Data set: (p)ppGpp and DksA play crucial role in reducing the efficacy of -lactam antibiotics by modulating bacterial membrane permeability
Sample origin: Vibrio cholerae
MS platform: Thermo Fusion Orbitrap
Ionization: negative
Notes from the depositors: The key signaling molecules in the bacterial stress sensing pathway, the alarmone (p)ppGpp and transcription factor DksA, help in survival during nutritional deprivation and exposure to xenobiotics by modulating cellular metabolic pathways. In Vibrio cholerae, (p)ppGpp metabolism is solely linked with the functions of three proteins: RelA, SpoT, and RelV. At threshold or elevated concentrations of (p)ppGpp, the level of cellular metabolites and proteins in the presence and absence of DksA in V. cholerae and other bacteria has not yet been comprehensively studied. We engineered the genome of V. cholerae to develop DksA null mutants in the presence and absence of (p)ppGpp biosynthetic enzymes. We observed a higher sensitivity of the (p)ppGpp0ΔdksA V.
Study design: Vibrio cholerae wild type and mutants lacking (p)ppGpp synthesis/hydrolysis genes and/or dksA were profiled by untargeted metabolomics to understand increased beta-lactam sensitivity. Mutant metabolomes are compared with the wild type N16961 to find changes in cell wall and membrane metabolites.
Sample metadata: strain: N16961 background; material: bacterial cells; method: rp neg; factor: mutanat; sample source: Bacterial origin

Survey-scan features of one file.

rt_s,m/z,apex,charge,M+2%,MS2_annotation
529,273.017,4.4e4,-,-,
529,446.906,3.7e4,-,-,
531,358.995,1.5e5,1,-,
531,373.010,1.5e5,1,-,
531,387.026,5.9e4,-,-,
531,312.973,4.1e4,-,-,
533,129.976,2.6e5,-,-,
533,119.947,1.0e5,-,-,
533,121.944,3.6e4,-,-,
536,326.989,1.6e5,1,-,
536,748.174,1.4e5,-,-,
536,265.951,5.0e4,-,-,
536,278.987,4.7e4,-,-,
536,401.006,4.6e4,-,-,
536,268.986,4.0e4,-,-,
538,391.001,1.6e5,1,-,
538,102.957,1.2e5,-,-,
538,281.003,4.9e4,-,-,
538,329.004,4.3e4,-,-,
538,166.051,3.6e4,-,-,
538,287.012,3.5e4,-,-,
540,316.948,1.5e5,-,-,
540,333.938,6.4e4,-,-,
540,253.108,6.3e4,-,-,C13H17O5-
540,378.919,5.5e4,-,-,
540,452.923,5.1e4,-,-,
540,386.990,4.8e4,-,-,
540,419.032,3.9e4,-,-,
540,335.014,3.5e4,-,-,
542,248.961,2.1e5,-,-,
542,405.017,1.0e5,-,-,
542,344.979,9.4e4,-,-,
542,306.998,5.5e4,-,-,
542,361.010,4.7e4,-,-,
542,356.999,4.7e4,-,-,
542,418.996,4.5e4,-,-,
542,433.012,3.7e4,-,-,
542,284.997,3.6e4,-,-,
543,251.093,1.9e5,-,-,C13H15O5-
543,256.986,1.4e5,-,-,
543,259.001,9.3e4,-,-,
543,280.983,6.2e4,-,-,
543,320.998,5.4e4,-,-,
543,300.992,4.6e4,-,-,
543,343.004,4.0e4,-,-,
543,344.996,3.5e4,-,-,
545,423.007,1.2e5,1,-,
545,215.129,7.9e4,-,-,
545,384.936,7.5e4,-,-,
545,262.992,7.3e4,-,-,
545,238.932,6.1e4,-,-,
545,353.004,5.0e4,-,-,
545,385.010,4.3e4,-,-,
545,451.039,3.7e4,-,-,
547,376.985,1.0e5,1,-,
547,437.023,6.9e4,-,-,
547,346.994,5.0e4,-,-,
547,401.926,4.2e4,-,-,
547,332.998,4.1e4,-,-,
549,282.982,1.3e5,-,-,
549,328.988,6.6e4,-,-,
549,305.003,5.9e4,-,-,
549,451.002,4.2e4,-,-,
549,302.987,3.8e4,-,-,
549,389.006,3.5e4,-,-,
551,197.963,3.9e4,-,-,
551,294.982,3.9e4,-,-,
552,314.989,2.2e5,-,-,
552,440.998,1.1e5,-,-,
552,360.994,5.6e4,-,-,
552,306.919,5.4e4,-,-,
552,403.001,4.9e4,-,-,
552,483.008,4.5e4,-,-,
552,417.017,3.9e4,-,-,
554,193.087,7.5e5,-,-,C11H13O3-
554,274.976,1.2e5,-,-,
554,408.992,9.7e4,-,-,
554,180.973,9.3e4,-,-,
554,455.014,9.0e4,-,-,
554,426.982,3.9e4,-,-,
554,465.018,3.8e4,-,-,
556,253.145,4.8e5,-,-,C14H21O4-
556,207.103,2.2e5,-,-,
556,251.093,2.2e5,-,-,
556,473.004,9.1e4,-,-,
556,487.020,8.5e4,1,-,
556,469.029,6.2e4,-,-,
556,374.990,4.8e4,-,-,
556,298.993,4.6e4,-,-,
558,322.994,7.4e4,-,-,
558,379.001,6.2e4,-,-,
558,338.989,6.1e4,-,-,
558,318.982,4.8e4,-,-,
558,350.989,4.7e4,-,-,
558,325.009,4.6e4,-,-,
559,505.010,1.0e5,1,-,
559,370.995,5.2e4,-,-,
559,467.013,5.1e4,-,-,
559,226.966,5.1e4,-,-,
559,324.989,4.5e4,-,-,
559,452.998,4.4e4,-,-,
559,415.001,4.2e4,-,-,
559,382.995,4.0e4,-,-,
559,334.993,3.8e4,-,-,
561,537.017,7.1e4,-,-,
561,490.995,6.3e4,-,-,
561,519.026,6.0e4,-,-,
561,343.000,5.7e4,-,-,
561,458.989,5.6e4,-,-,
561,394.976,4.9e4,-,-,
561,501.035,4.6e4,-,-,
561,533.005,4.0e4,-,-,
561,388.986,4.0e4,-,-,
561,321.211,3.9e4,-,-,
561,449.023,3.8e4,-,-,
563,355.000,7.3e4,-,-,
563,337.009,5.1e4,-,-,
563,435.007,5.0e4,-,-,
563,396.991,4.8e4,-,-,
563,551.032,4.5e4,-,-,
563,500.999,4.2e4,-,-,
563,375.006,3.8e4,-,-,
567,420.251,1.3e7,1,3,
567,374.245,2.3e6,1,-,C21H32N3O3-
567,437.241,6.1e5,-,-,
567,410.222,5.1e5,-,-,
568,506.196,7.0e4,1,-,
570,420.992,3.5e4,-,-,
572,293.176,1.8e6,1,-,
572,361.163,2.0e5,-,-,
572,309.171,9.1e4,-,-,
572,523.001,7.2e4,-,-,
572,372.990,7.2e4,-,-,
572,569.023,5.3e4,-,-,
572,432.992,3.7e4,-,-,
572,508.986,3.6e4,-,-,
574,146.966,3.4e5,-,-,
574,485.004,5.1e4,-,-,
574,392.997,4.6e4,-,-,
574,583.039,4.2e4,-,-,
574,535.001,4.1e4,-,-,
574,464.998,4.0e4,-,-,
574,447.007,3.6e4,-,-,
576,447.135,4.9e5,-,-,
576,360.990,6.3e4,-,-,
577,555.007,6.5e4,-,-,
577,340.984,6.2e4,-,-,
577,540.992,4.8e4,-,-,
577,356.979,4.1e4,-,-,
579,285.126,2.2e5,-,-,C14H22O4P-
579,323.259,6.7e4,-,-,
579,605.004,6.0e4,-,-,
579,601.029,5.7e4,-,-,
579,572.998,5.7e4,-,-,
579,517.010,4.5e4,-,-,
579,470.989,3.7e4,-,-,
579,416.997,3.6e4,-,-,
581,587.014,6.6e4,-,-,
581,824.468,4.1e4,-,-,
581,502.995,4.1e4,-,-,
583,194.082,1.2e6,-,-,C10H12NO3-
583,651.026,4.8e4,-,-,
583,549.017,4.1e4,-,-,
583,454.994,3.6e4,-,-,
584,291.160,1.7e5,-,-,C17H23O4-
584,437.003,4.2e4,-,-,
584,599.014,4.1e4,-,-,
584,547.001,3.8e4,-,-,
584,631.020,3.5e4,-,-,
584,493.010,3.5e4,-,-,
584,469.009,3.5e4,-,-,
586,619.020,6.3e4,-,-,
586,637.011,6.2e4,-,-,
586,633.036,4.5e4,-,-,
586,567.007,4.3e4,-,-,
586,390.981,4.2e4,-,-,
586,655.001,4.0e4,-,-,
586,581.023,4.0e4,-,-,
586,622.995,3.9e4,-,-,
588,689.496,5.4e5,1,4,
588,756.480,1.2e5,-,-,
588,669.017,4.7e4,-,-,
592,584.998,3.6e4,-,-,
593,688.493,1.3e6,-,-,
593,353.216,8.1e4,1,-,C20H33O3S-
593,757.483,4.8e4,-,-,
593,617.004,4.0e4,-,-,
595,266.104,2.4e5,-,-,
599,215.165,1.5e5,-,-,
602,233.155,4.2e5,-,-,
602,275.165,1.6e5,-,-,
604,645.450,1.3e5,-,-,PA 32:1; C35H67O8P [M-H]-
604,295.138,8.8e4,1,-,
606,691.456,4.5e4,1,-,
608,283.138,1.6e5,1,-,C15H23O3S-
608,313.239,9.7e4,-,-,
608,850.483,6.2e4,-,-,
609,481.257,1.3e5,1,-,LPG 16:1; C22H43O9P [M-H]-
609,293.180,1.1e5,-,-,
609,686.477,9.7e4,1,-,
